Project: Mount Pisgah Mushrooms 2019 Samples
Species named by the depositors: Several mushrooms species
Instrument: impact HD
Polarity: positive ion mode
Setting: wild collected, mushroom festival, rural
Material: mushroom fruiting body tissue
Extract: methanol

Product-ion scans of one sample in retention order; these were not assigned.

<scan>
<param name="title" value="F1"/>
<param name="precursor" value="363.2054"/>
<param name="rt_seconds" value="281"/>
<peak_mz>228.965 305.192 313.169 331.177 332.179 361.223 363.205</peak_mz>
<relInt>4 3 18 22 7 6 100</relInt>
</scan>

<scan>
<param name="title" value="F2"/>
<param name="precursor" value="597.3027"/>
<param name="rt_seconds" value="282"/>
<peak_mz>95.057 98.956 109.075 123.092 154.988 173.000 261.021 263.222 337.263 338.268</peak_mz>
<relInt>5 4 5 7 15 5 5 5 100 24</relInt>
</scan>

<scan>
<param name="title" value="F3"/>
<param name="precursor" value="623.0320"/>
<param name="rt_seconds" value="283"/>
<peak_mz>289.929 331.945 351.950 353.947 393.964 413.970 415.966 455.983 457.977 475.989 477.988 540.004 541.006 558.014 623.032</peak_mz>
<relInt>5 9 5 4 15 13 9 15 5 18 29 85 8 29 100</relInt>
</scan>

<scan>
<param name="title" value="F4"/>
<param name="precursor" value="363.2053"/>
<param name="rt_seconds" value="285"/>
<peak_mz>99.016 171.080 219.131 313.166 331.175 332.189 335.180 349.229 361.229 363.204</peak_mz>
<relInt>3 6 4 5 17 5 3 4 9 100</relInt>
</scan>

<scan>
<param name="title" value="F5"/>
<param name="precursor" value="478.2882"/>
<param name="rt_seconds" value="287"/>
<peak_mz>81.040 83.056 95.057 107.058 109.075 120.056 121.078 123.091 133.077 147.093 163.127 166.065 175.128 184.056 185.079 186.087 263.224 306.265 337.265 338.267 339.273 476.299</peak_mz>
<relInt>11 7 6 6 7 7 5 6 8 4 5 13 6 5 6 5 5 10 100 31 7 6</relInt>
</scan>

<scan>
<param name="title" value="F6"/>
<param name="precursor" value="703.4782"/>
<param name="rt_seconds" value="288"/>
<peak_mz>333.194 334.196 335.208 336.214 391.238 393.254 394.255</peak_mz>
<relInt>46 8 23 5 5 100 18</relInt>
</scan>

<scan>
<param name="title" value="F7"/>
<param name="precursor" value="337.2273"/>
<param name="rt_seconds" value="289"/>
<peak_mz>95.057 107.058 111.018 123.055 125.035 135.056 135.093 137.036 145.078 151.052 163.090 165.070 179.123 181.103 195.119 221.136 291.220 319.216 320.219 337.227</peak_mz>
<relInt>5 5 15 5 13 9 6 4 4 7 7 8 6 7 7 4 11 86 15 100</relInt>
</scan>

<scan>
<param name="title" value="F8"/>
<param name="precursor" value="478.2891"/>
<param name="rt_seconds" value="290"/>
<peak_mz>95.057 154.988 263.224 306.268 337.264 338.267</peak_mz>
<relInt>5 4 4 18 100 25</relInt>
</scan>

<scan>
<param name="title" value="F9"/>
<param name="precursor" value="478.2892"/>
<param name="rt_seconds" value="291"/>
<peak_mz>81.040 93.040 95.057 98.957 123.090 133.077 135.092 161.111 173.000 263.222 306.266 307.272 337.264 338.268</peak_mz>
<relInt>5 4 6 6 7 4 4 5 4 5 23 6 100 21</relInt>
</scan>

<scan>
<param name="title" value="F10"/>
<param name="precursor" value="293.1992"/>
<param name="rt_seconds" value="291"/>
<peak_mz>81.003 91.027 95.021 105.043 107.023 109.038 109.074 119.058 131.061 145.079 149.073 151.090 152.091 163.092 165.106 177.108 293.199</peak_mz>
<relInt>7 6 26 9 5 6 6 5 6 5 8 100 13 5 9 5 73</relInt>
</scan>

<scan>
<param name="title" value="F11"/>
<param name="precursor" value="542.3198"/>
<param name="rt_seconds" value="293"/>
<peak_mz>86.068 104.080 105.084 146.959 337.264 483.244 484.247 485.249 499.246 542.317</peak_mz>
<relInt>7 28 4 19 15 100 26 4 7 15</relInt>
</scan>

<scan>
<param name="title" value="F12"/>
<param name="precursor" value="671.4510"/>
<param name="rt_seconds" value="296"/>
<peak_mz>347.210 348.213 349.226 350.229</peak_mz>
<relInt>100 22 100 15</relInt>
</scan>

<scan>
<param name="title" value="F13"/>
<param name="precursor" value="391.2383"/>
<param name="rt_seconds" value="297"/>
<peak_mz>91.030 95.055 109.073 119.059 125.999 157.078 159.095 181.082 185.079 195.094 247.134 277.202 317.167 317.198 333.195 334.198 335.179 341.205 346.265 349.154 375.294 391.238</peak_mz>
<relInt>2 3 2 2 2 3 2 2 2 2 2 2 4 2 6 2 10 2 2 3 2 100</relInt>
</scan>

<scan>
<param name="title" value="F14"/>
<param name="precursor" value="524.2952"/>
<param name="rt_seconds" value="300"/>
<peak_mz>88.010 98.956 154.989 173.000 265.238 339.280 340.283 352.275 353.277</peak_mz>
<relInt>10 9 18 12 7 100 27 12 4</relInt>
</scan>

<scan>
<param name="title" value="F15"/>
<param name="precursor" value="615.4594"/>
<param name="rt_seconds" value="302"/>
<peak_mz>301.202 319.214 320.217</peak_mz>
<relInt>17 100 21</relInt>
</scan>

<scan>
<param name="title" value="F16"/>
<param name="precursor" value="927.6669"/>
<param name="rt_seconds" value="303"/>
<peak_mz>317.168 318.171 335.179 336.183 341.197 353.191 354.194 371.202 595.403 596.406 613.414 614.417 631.424 632.428</peak_mz>
<relInt>30 6 100 19 32 90 18 15 37 15 29 12 31 13</relInt>
</scan>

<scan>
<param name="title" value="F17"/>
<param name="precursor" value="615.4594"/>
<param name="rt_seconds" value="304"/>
<peak_mz>301.202 319.214 320.217</peak_mz>
<relInt>14 100 20</relInt>
</scan>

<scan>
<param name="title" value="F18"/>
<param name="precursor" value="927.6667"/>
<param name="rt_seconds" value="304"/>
<peak_mz>317.168 318.174 335.180 336.183 341.197 353.191 354.194 371.202 595.403 596.404 613.413 614.417 631.424 632.425</peak_mz>
<relInt>25 5 100 19 34 99 21 14 27 14 20 8 16 7</relInt>
</scan>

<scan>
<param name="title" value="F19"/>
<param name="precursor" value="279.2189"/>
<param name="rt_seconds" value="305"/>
<peak_mz>65.007 67.022 79.024 81.040 83.055 91.026 93.041 95.057 96.060 105.042 107.059 109.074 121.075 131.061 135.092 136.908 137.108 145.077 147.094 149.109 159.094 173.112</peak_mz>
<relInt>5 32 26 82 6 9 26 100 7 6 15 28 13 15 17 6 5 5 6 9 7 5</relInt>
</scan>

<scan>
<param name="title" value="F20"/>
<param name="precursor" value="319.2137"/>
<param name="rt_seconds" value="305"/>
<peak_mz>109.038 123.055 135.057 179.123 180.127 265.166 303.219</peak_mz>
<relInt>8 50 8 100 5 38 5</relInt>
</scan>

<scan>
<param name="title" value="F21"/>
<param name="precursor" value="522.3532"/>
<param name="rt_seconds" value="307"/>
<peak_mz>86.067 104.080 124.974 184.054 185.057 433.286 434.290 504.341 522.353</peak_mz>
<relInt>5 25 6 100 7 14 4 4 16</relInt>
</scan>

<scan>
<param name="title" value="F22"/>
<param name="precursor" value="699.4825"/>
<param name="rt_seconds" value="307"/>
<peak_mz>104.078 279.216 341.196 342.198 343.214 344.223 349.230 350.226 351.236 357.194 361.225 362.234 365.192 366.205 371.200 375.242 376.243 377.223 383.210 384.206 393.253 696.441</peak_mz>
<relInt>5 5 8 4 100 16 13 8 6 5 41 9 7 4 7 16 5 23 6 4 13 7</relInt>
</scan>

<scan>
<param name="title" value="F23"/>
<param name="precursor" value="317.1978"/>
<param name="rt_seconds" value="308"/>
<peak_mz>79.022 93.042 95.059 107.060 109.038 119.058 121.077 123.055 133.077 135.056 137.070 179.123 193.140 265.166 315.181 317.198</peak_mz>
<relInt>5 3 8 6 10 6 4 35 5 7 3 75 4 15 5 100</relInt>
</scan>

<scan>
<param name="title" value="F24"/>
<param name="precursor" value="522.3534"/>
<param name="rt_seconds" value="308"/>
<peak_mz>104.080 124.975 184.054 185.056 339.281 433.286 504.339 522.351</peak_mz>
<relInt>24 6 100 7 4 8 5 15</relInt>
</scan>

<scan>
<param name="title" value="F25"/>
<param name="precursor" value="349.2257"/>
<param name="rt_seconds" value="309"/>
<peak_mz>93.044 95.056 148.063 155.068 166.957 186.087 207.082 211.049 213.146 221.130 233.138 249.131 305.215 333.165 349.225</peak_mz>
<relInt>2 2 2 2 2 2 4 2 2 2 2 5 2 3 100</relInt>
</scan>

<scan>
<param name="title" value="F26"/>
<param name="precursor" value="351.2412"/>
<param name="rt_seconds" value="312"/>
<peak_mz>349.225 351.241</peak_mz>
<relInt>75 100</relInt>
</scan>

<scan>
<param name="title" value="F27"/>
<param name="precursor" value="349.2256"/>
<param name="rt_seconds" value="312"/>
<peak_mz>147.093 235.112 265.129 276.225 308.244 349.225</peak_mz>
<relInt>1 1 1 1 1 100</relInt>
</scan>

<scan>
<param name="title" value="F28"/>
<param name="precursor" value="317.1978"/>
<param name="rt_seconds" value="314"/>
<peak_mz>81.041 93.042 95.059 107.058 109.039 109.074 123.054 133.077 135.056 154.006 179.122 265.162 317.197</peak_mz>
<relInt>6 3 3 3 3 3 10 4 4 3 15 6 100</relInt>
</scan>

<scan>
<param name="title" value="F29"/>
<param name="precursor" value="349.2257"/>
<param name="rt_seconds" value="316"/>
<peak_mz>97.073 117.043 125.034 209.094 217.056 233.217 235.116 249.134 277.142 283.107 347.211 347.254 349.225</peak_mz>
<relInt>1 1 1 1 1 1 3 2 1 1 1 1 100</relInt>
</scan>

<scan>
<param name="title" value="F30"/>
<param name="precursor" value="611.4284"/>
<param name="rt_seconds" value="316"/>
<peak_mz>125.073 135.094 157.079 171.098 175.127 184.053 186.089 205.072 229.069 277.203 278.205 283.103 317.198 318.198 319.216 321.236 337.194 349.226 465.330 609.354 609.404 609.451</peak_mz>
<relInt>6 8 7 5 7 9 8 5 7 21 10 11 100 14 26 5 5 11 7 9 6 21</relInt>
</scan>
